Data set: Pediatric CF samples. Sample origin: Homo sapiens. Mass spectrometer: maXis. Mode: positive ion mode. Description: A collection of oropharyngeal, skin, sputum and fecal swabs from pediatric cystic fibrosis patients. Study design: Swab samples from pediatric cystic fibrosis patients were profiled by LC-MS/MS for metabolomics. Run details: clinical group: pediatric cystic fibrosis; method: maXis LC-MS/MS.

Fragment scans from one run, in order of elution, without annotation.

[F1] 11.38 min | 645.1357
above 50% of base peak: 117.0836; 157.1196; 175.1310; 227.1947; 233.1720; 447.2960; 505.3347; 563.3748; 621.4180; 643.4705
15-50%: 176.1313; 255.1494; 273.1826; 291.2170; 389.2511; 465.3310; 467.3200; 503.3088; 506.3222; 525.3397; 561.3572; 622.4145

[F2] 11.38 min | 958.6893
above 50% of base peak: 117.0849; 175.1295; 958.6899
15-50%: 115.0737; 157.1199; 159.1332; 215.1369; 215.1620; 233.1707; 244.1642; 273.1909; 290.7169; 291.2135; 349.2591; 621.4149; 679.4609; 737.5005; 954.6960; 955.7006; 956.2183; 956.7001; 957.1735

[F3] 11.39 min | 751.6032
above 50% of base peak: 751.6053
15-50%: 227.1978
below 15%: 137.1209; 226.9486; 228.2047; 231.1955; 283.1742; 309.2739; 310.2823; 311.2918; 320.1443; 380.2483; 411.3870; 423.3566; 467.2707; 469.2799; 593.4593; 685.5078; 748.5290; 749.4935; 749.5408; 749.5826

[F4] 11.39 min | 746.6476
above 50% of base peak: 309.2776
15-50%: 310.2802; 744.8428
below 15%: 233.1709; 310.2287; 311.2847; 313.1973; 389.2512; 409.2660; 438.2880; 438.7895; 447.2826; 467.3058; 467.8018; 496.3335; 496.8289; 505.3328; 554.3685; 621.4232; 737.5065; 743.5792; 746.6489

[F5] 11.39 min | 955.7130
above 50% of base peak: 117.0880; 157.1171; 175.1298; 233.1741; 264.1794; 679.4576; 955.7027
15-50%: 186.1169; 215.1413; 244.1630; 273.1847; 302.2076; 331.2296; 349.2583; 416.3071; 483.3527; 502.8727; 505.3326; 563.3909; 619.4001; 621.4200; 953.6960

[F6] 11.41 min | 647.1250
above 50% of base peak: 337.1044
15-50%: 117.0864; 175.1300; 227.1998; 233.1713; 255.2294; 447.2886; 505.3319; 563.3772; 621.4180
below 15%: 115.0730; 157.1183; 186.1182; 215.1403; 380.2354; 380.7449; 389.2521; 438.2840; 438.7891; 448.2964; 467.3071; 622.4222

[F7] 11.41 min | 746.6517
above 50% of base peak: 309.2775
15-50%: 310.2796; 744.8389
below 15%: 117.0871; 175.1321; 311.2899; 314.1994; 351.7315; 380.2377; 390.2605; 409.2661; 438.2808; 447.2905; 496.3320; 496.8354; 525.3619; 525.8501; 612.4127; 621.4213; 743.5786; 744.5793; 746.6429

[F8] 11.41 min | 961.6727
above 50% of base peak: 958.1868; 958.6821; 959.6837; 961.6722
15-50%: 115.0703; 117.0849; 175.1283; 186.1268; 233.1749; 273.1884; 331.2069; 447.2938; 476.3333; 505.3394; 679.4532; 796.5434; 853.5869; 911.6326; 957.6890; 959.1992; 960.1533
below 15%: 159.1391

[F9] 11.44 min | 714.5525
above 50% of base peak: 714.5559
15-50%: 201.1277; 227.1958; 403.2510; 429.2584; 644.4696; 712.5721
below 15%: 175.0655; 190.0112; 203.1763; 233.0699; 243.1924; 307.2586; 320.2571; 335.2284; 403.2012; 474.3950; 554.3700; 572.4807; 595.4694; 605.3690; 643.4595

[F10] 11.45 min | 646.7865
above 50% of base peak: 337.1020
15-50%: 115.0716; 117.0874; 157.1189; 175.1321; 186.1197; 233.1734; 389.2450; 447.2881; 505.3345; 563.3737; 621.4174
below 15%: 244.1615; 273.1853; 409.2662; 409.7651; 445.2760; 448.2928; 496.3214; 561.3596; 564.3808; 619.4043

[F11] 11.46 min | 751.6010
above 50% of base peak: 751.6057
15-50%: 227.1992; 310.2830; 748.5669
below 15%: 89.0536; 135.1162; 149.1342; 197.1160; 309.2748; 311.2858; 331.2208; 343.2224; 406.3427; 415.2893; 417.2391; 448.2784; 467.2759; 532.6812; 585.4376; 679.4683; 747.5874; 749.5402

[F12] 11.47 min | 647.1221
above 50% of base peak: 337.1010
15-50%: 117.0866; 157.1197; 175.1306; 186.1200; 215.1428; 233.1717; 291.2150; 389.2496; 447.2888; 448.2890; 505.3330; 563.3727; 621.4186
below 15%: 331.2072; 351.2245; 409.2635; 409.7653; 561.3660; 564.3812; 622.4313; 644.4888

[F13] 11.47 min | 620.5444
above 50% of base peak: 227.1977
15-50%: 228.2014
below 15%: 151.1092; 307.1866; 319.1849

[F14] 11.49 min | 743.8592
above 50% of base peak: 117.0846; 175.1282; 233.1674; 309.2785; 496.3250; 505.3373; 621.4178
15-50%: 157.1185; 159.1340; 235.1576; 273.1814; 302.2072; 389.2571; 448.2955; 514.3609; 563.3839; 676.5839; 679.4570; 680.4618; 737.5012; 741.5274; 741.5731

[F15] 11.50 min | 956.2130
above 50% of base peak: 117.0880; 157.1190; 175.1307; 215.1429; 233.1732; 273.1848; 956.2134
15-50%: 115.0703; 159.1342; 186.1203; 244.1629; 270.7030; 291.2131; 299.7318; 300.2266; 302.2052; 349.2560; 407.3030; 447.2891; 505.3423; 737.5032; 853.5848

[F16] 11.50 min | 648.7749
above 50% of base peak: 337.1039
below 15%: 117.0873; 175.1306; 186.1206; 338.1090; 351.2224; 380.2450; 389.2496; 438.2854; 447.2900; 467.8129; 505.3351; 563.3756; 621.4185; 622.4173; 648.7763

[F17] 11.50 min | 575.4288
above 50% of base peak: 227.1970
15-50%: 228.2020; 337.1046; 575.4286
below 15%: 105.0659; 157.0993; 176.1138; 195.1207; 228.2336; 261.1092; 261.1439; 263.1606; 275.1766; 291.1949; 338.1182; 365.1361; 463.3058; 465.3006; 519.3115; 573.4373

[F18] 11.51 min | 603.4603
above 50% of base peak: 319.1851
15-50%: 255.2290; 320.1880; 603.4611
below 15%: 117.0863; 123.1144; 147.0133; 165.1222; 208.0646; 226.9450; 227.1959; 256.2340; 276.9988; 283.2577; 295.2184; 329.2100; 365.1325; 366.1350; 370.3577; 600.4750; 601.4478; 601.4984

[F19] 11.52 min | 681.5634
above 50% of base peak: 365.1343; 681.5645
15-50%: 337.1037; 366.1402
below 15%: 283.2598; 338.1065; 367.1426; 679.5474

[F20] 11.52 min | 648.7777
above 50% of base peak: 337.1030
15-50%: 648.7750
below 15%: 115.0711; 117.0864; 157.1187; 175.1311; 215.1450; 233.1736; 273.1876; 338.1059; 380.2430; 389.2504; 409.2633; 438.7833; 447.2915; 467.3088; 496.3279; 505.3330; 525.3510; 563.3722; 564.3778; 621.4182

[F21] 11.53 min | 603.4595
above 50% of base peak: 319.1874; 603.4608
15-50%: 255.2305; 261.1044; 320.1891; 365.1328
below 15%: 105.0666; 135.1187; 145.0988; 195.0400; 227.1973; 282.2485; 283.2608; 291.1519; 311.1889; 318.1706; 337.1043; 347.2181; 364.2730; 366.1399; 455.3334; 601.4846

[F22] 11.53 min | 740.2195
above 50% of base peak: 157.1183; 175.1304; 233.1722; 563.3795
15-50%: 117.0858; 159.1311; 186.1211; 244.1711; 247.8378; 291.2186; 369.2519; 389.2491; 390.2540; 409.2657; 447.2947; 465.3381; 505.3322; 506.3414; 621.4266; 676.5895; 737.5012; 737.6069

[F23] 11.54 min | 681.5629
above 50% of base peak: 365.1341
15-50%: 337.1032; 366.1381; 681.5618
below 15%: 338.1085

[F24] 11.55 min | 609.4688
above 50% of base peak: 609.4697
15-50%: 241.1582; 299.1554; 327.1913; 607.4702
below 15%: 123.0817; 145.1069; 149.0927; 150.0881; 157.1012; 166.1305; 205.0808; 210.1092; 217.1508; 226.9492; 242.1581; 268.8489; 293.1514; 327.3420; 337.1027; 525.4329; 606.5210

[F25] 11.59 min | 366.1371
above 50% of base peak: 173.1279; 176.0726; 221.1220; 366.1416
15-50%: 105.0271; 163.0749; 182.0962; 194.0184; 350.1812

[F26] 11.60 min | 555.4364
above 50% of base peak: 243.1312; 555.4402
15-50%: 244.1319
below 15%: 93.0808; 107.0833; 111.1076; 121.1112; 123.1176; 138.0970; 148.1158; 155.1478; 157.1592; 175.9550; 181.0457; 195.0731; 203.1746; 226.9484; 263.2314; 273.1421; 296.3245; 386.9655; 538.5115

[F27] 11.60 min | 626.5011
above 50% of base peak: 626.5010
15-50%: 195.1017; 317.1693; 343.2236
below 15%: 109.0977; 158.1278; 211.1685; 213.1168; 220.8611; 259.1868; 277.1678; 307.2647; 315.1528; 323.2559; 325.1938; 327.2352; 338.0994; 345.1991; 360.2172; 411.3561; 623.4727; 623.5327

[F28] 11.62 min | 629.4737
above 50% of base peak: 283.2596
15-50%: 317.1704; 626.5014; 629.4716
below 15%: 95.0809; 284.2644; 311.2886; 318.1750; 345.2095; 558.4774; 559.4843; 627.5039

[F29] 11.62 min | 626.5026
above 50% of base peak: 317.1685; 626.5031
15-50%: 183.0986; 195.0971; 213.1075; 325.1975
below 15%: 96.0864; 109.1033; 111.0637; 167.1032; 196.1048; 211.0985; 247.1257; 277.1811; 318.1717; 343.2189; 345.1988; 371.2534; 499.4283; 558.4960; 623.4714; 623.5172

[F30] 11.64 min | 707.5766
above 50% of base peak: 365.1325; 707.5760
15-50%: 366.1352
below 15%: 310.2775; 311.2936; 337.0989; 367.1372; 705.5352

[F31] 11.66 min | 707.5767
above 50% of base peak: 365.1333; 707.5781
15-50%: 366.1348
below 15%: 151.1072; 243.1007; 309.2761; 310.2808; 311.2853; 705.5245

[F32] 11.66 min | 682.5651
above 50% of base peak: 365.1343
15-50%: 337.1014; 366.1365; 682.5649
below 15%: 338.1051; 339.1087; 367.1363; 401.2285; 679.5355

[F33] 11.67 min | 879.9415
above 50% of base peak: 133.0826; 251.1283
15-50%: 119.0489; 159.0962; 163.0770; 177.1077; 207.1054; 233.1179; 469.2799; 877.7098; 879.9542
below 15%: 117.0845; 187.1122; 190.0916; 226.9541; 425.2674; 557.3364; 601.3624; 645.3860; 876.6007; 876.6956; 877.6331

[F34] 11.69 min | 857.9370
above 50% of base peak: 133.0822; 207.1016; 251.1251
15-50%: 117.0871; 119.0489; 147.0442; 163.0766; 175.1277; 205.1241; 239.1483; 381.2327; 427.2274; 469.2878; 511.3996; 513.3077; 525.3460; 557.3360; 601.3571; 680.6157; 681.6241; 855.6396; 857.9414

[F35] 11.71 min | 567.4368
above 50% of base peak: 283.1651
15-50%: 284.1674; 567.4362
below 15%: 90.9743; 121.0518; 122.1068; 125.0901; 133.0991; 158.9579; 177.1650; 193.1295; 195.0631; 196.9828; 226.9491; 240.2471; 283.1224; 310.3043; 365.1165; 365.1357; 498.2747; 513.4713; 565.4456

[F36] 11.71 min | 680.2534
above 50% of base peak: 365.1332
15-50%: 337.1023; 366.1371
below 15%: 227.1978; 283.2601; 284.2639; 338.1029; 361.2357; 367.1349

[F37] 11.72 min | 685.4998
above 50% of base peak: 401.2295; 685.5048
15-50%: 402.2285; 403.2442; 681.5566; 682.5660; 683.5493
below 15%: 111.1188; 213.2158; 215.1691; 262.2587; 298.2675; 301.2170; 327.2309; 337.1100; 361.2277; 387.2381; 404.8295; 443.3631; 515.4290; 664.6417; 682.6231

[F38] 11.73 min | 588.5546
above 50% of base peak: 283.2605
15-50%: 284.2627
below 15%: 105.0659; 121.0949; 275.1591; 276.1641; 302.1742; 303.1890

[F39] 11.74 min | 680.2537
above 50% of base peak: 365.1334
15-50%: 337.1014; 366.1367
below 15%: 283.2601; 338.1088; 367.1446

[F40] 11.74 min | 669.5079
above 50% of base peak: 385.2316; 669.4982
15-50%: 263.1259; 281.1346; 325.1941; 365.1309; 386.2376; 387.2482; 648.4376; 666.5553; 666.7861; 667.4482; 667.5656; 667.7866
below 15%: 179.1020; 226.9436; 283.2583; 351.2148; 389.2239; 389.2561; 667.1411; 667.5073

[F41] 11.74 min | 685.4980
above 50% of base peak: 401.2278; 402.2295; 403.2442; 682.5711; 683.5371; 685.5018
15-50%: 263.2446; 404.2414
below 15%: 139.0750; 145.0932; 151.1097; 217.1243; 221.1167; 262.2480; 337.3122; 365.1326; 438.7997; 443.3553; 444.3493; 501.4007; 681.5677; 683.4694

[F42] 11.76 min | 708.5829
above 50% of base peak: 365.1352
15-50%: 366.1365; 708.5807
below 15%: 133.0839; 243.0988; 269.2454; 365.1961; 367.1324; 427.2056; 705.6138

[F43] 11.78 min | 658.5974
above 50% of base peak: 309.2747
15-50%: 310.2809
below 15%: 177.1086; 283.2609; 311.2869; 375.2347; 377.3307; 403.2491; 655.5075

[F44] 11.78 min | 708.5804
above 50% of base peak: 365.1341
15-50%: 708.5788
below 15%: 226.9446; 366.1383; 427.2043

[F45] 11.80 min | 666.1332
above 50% of base peak: 663.5511
15-50%: 664.5588
below 15%: 115.0749; 117.0884; 157.1174; 175.1323; 186.1200; 233.1692; 309.2192; 325.1955; 327.2400; 345.2391; 365.1363; 380.2555; 385.2250; 389.2490; 445.2724; 447.2871; 505.3300; 563.3770; 621.4160; 622.4280

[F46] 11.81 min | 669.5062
above 50% of base peak: 385.2344; 667.4523; 667.7825; 669.5043
15-50%: 263.1208; 365.1313; 386.2310; 387.2455; 666.7798; 667.1115
below 15%: 111.0746; 182.1196; 209.1153; 217.1199; 281.1367; 325.1988; 359.2217; 369.2279; 383.2222; 448.2982; 503.2998; 667.5269

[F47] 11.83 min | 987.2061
above 50% of base peak: 233.1693; 987.2028
15-50%: 157.1188; 175.1277; 186.1221; 679.4596; 854.6055; 978.7054; 984.7382; 985.2290
below 15%: 158.1183; 291.2101; 302.1984; 322.7105; 360.7507; 390.2583; 407.2968; 447.2890; 708.0376; 737.5167; 795.5673; 983.7358

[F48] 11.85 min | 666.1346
above 50% of base peak: 663.5490; 664.5557
15-50%: 117.0871; 175.1312; 233.1719; 621.4146
below 15%: 115.0714; 151.1098; 157.1179; 234.1709; 291.2135; 331.2139; 365.1343; 366.1376; 389.2451; 437.2766; 447.2878; 448.2948; 505.3276; 506.3413; 563.3796; 564.3773

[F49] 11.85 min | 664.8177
above 50% of base peak: 117.0871; 175.1314; 233.1740; 365.1343; 389.2487; 505.3353; 563.3646
15-50%: 99.0774; 157.1215; 173.1168; 186.1204; 215.1452; 244.1621; 251.1848; 291.2153; 325.1969; 331.2108; 438.7935; 447.2888; 496.3303; 620.4111; 621.4178

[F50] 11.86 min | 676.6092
above 50% of base peak: 365.1339
15-50%: 283.2600; 337.1028; 366.1365
below 15%: 284.2664; 338.1061; 673.5134

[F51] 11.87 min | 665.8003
above 50% of base peak: 663.5500
15-50%: 117.0845; 157.1195; 175.1274; 233.1718; 389.2524; 447.2919; 505.3314; 563.3762
below 15%: 116.0774; 186.1194; 291.2141; 325.2095; 351.2287; 363.2490; 380.2415; 385.2321; 438.2841; 503.3223; 564.3767; 621.4217; 622.4214

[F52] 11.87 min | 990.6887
above 50% of base peak: 987.7125; 988.6998; 990.6905
15-50%: 115.0713; 117.0905; 157.1187; 175.1294; 235.1615; 302.2039; 389.2628; 447.2956; 679.4565; 737.5043; 987.2050; 988.2145
below 15%: 215.1412; 233.1754; 293.7021; 505.3424; 563.3834; 738.5070; 986.6967

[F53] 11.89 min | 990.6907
above 50% of base peak: 987.7054; 990.6960
15-50%: 117.0870; 175.1331; 233.1734; 302.2129; 505.3290; 621.4208; 737.5036; 987.2048; 988.2137; 988.7179; 989.1793
below 15%: 157.1170; 159.1317; 418.2850; 447.2873; 448.3108; 564.3721; 679.4607; 796.5427; 911.6262

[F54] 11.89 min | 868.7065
above 50% of base peak: 255.2281
15-50%: 256.2316; 866.6802; 868.7087
below 15%: 115.0416; 131.0843; 237.1103; 271.2555; 337.1035; 430.3191; 435.3839; 511.2642; 528.8839; 555.3196; 581.4263; 663.4988; 704.6306; 810.6201; 865.6124; 865.6845; 866.5906; 867.0461

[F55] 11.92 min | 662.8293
above 50% of base peak: 115.0715; 117.0871; 175.1304; 233.1727; 389.2500; 505.3339; 563.3719; 621.4165
15-50%: 157.1193; 186.1196; 215.1455; 234.1746; 291.2149; 309.2798; 311.2862; 331.2107; 363.2520; 371.2371; 407.2963; 447.2881; 467.8037; 564.3759

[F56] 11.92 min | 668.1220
above 50% of base peak: 233.1711; 438.2845; 505.3327; 668.1255
15-50%: 115.0698; 175.1295; 291.2138; 313.1940; 351.7287; 365.1381; 389.2451; 409.2653; 409.7638; 447.2946; 448.2971; 467.3076; 561.3659; 563.3715; 621.4199; 622.4234; 664.5540; 665.5580

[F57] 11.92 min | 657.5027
above 50% of base peak: 309.2767
15-50%: 310.2816; 655.5243; 657.5088
below 15%: 87.0394; 115.0705; 117.0905; 157.1171; 175.1319; 227.1352; 233.1717; 234.1617; 273.1669; 311.2886; 337.0971; 373.2347; 459.3698; 570.4499; 613.5328; 621.4139; 655.4183; 655.5929

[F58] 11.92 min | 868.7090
above 50% of base peak: 255.2288
15-50%: 365.1461; 865.6841; 866.6564; 866.7101; 868.7056
below 15%: 85.0957; 100.1182; 175.1300; 177.1112; 216.9211; 251.1954; 256.2295; 334.1598; 337.1051; 380.1737; 456.8462; 529.3427; 635.9651; 689.6014; 734.6357; 771.5867

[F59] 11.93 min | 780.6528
above 50% of base peak: 255.2307
15-50%: 283.2593; 780.6541
below 15%: 127.0678; 133.0828; 149.0974; 165.0903; 213.1615; 226.9459; 256.2323; 284.2672; 297.2760; 301.2188; 337.1009; 357.2077; 429.7954; 449.3146; 496.3312; 667.7816; 777.6078; 778.5665; 778.7864

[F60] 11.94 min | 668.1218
above 50% of base peak: 389.2483; 447.2932; 505.3327; 668.1237
15-50%: 175.1301; 186.1206; 233.1725; 273.1820; 291.2122; 365.1301; 380.2440; 409.2625; 409.7685; 438.2849; 467.3082; 554.3683; 563.3737; 621.4233; 622.4201; 664.5624; 665.5570; 666.5691

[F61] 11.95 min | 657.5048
above 50% of base peak: 309.2769
15-50%: 310.2812; 655.4919
below 15%: 87.0401; 117.0881; 118.0905; 195.1198; 226.9588; 228.1513; 233.1700; 234.1823; 341.1179; 373.2352; 409.2717; 438.2878; 447.3027; 448.2914; 459.3658; 460.3650; 563.3753; 636.5471; 654.5200

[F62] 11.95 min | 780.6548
above 50% of base peak: 255.2284
15-50%: 256.2309; 283.2620
below 15%: 157.0905; 173.1226; 193.1173; 195.0938; 197.1103; 226.9452; 235.0901; 257.2412; 297.2780; 311.2407; 336.1393; 342.2449; 380.2447; 398.2460; 427.2860; 497.3596; 777.5505; 777.6329; 778.5867

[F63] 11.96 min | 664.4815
above 50% of base peak: 117.0870; 175.1310; 233.1719; 389.2507; 447.2897; 505.3313; 563.3759; 621.4191
15-50%: 115.0717; 137.1030; 157.1185; 186.1204; 215.1432; 244.1656; 291.2155; 313.1980; 380.2442; 409.2650; 448.2982; 467.3031; 503.3160; 506.3404
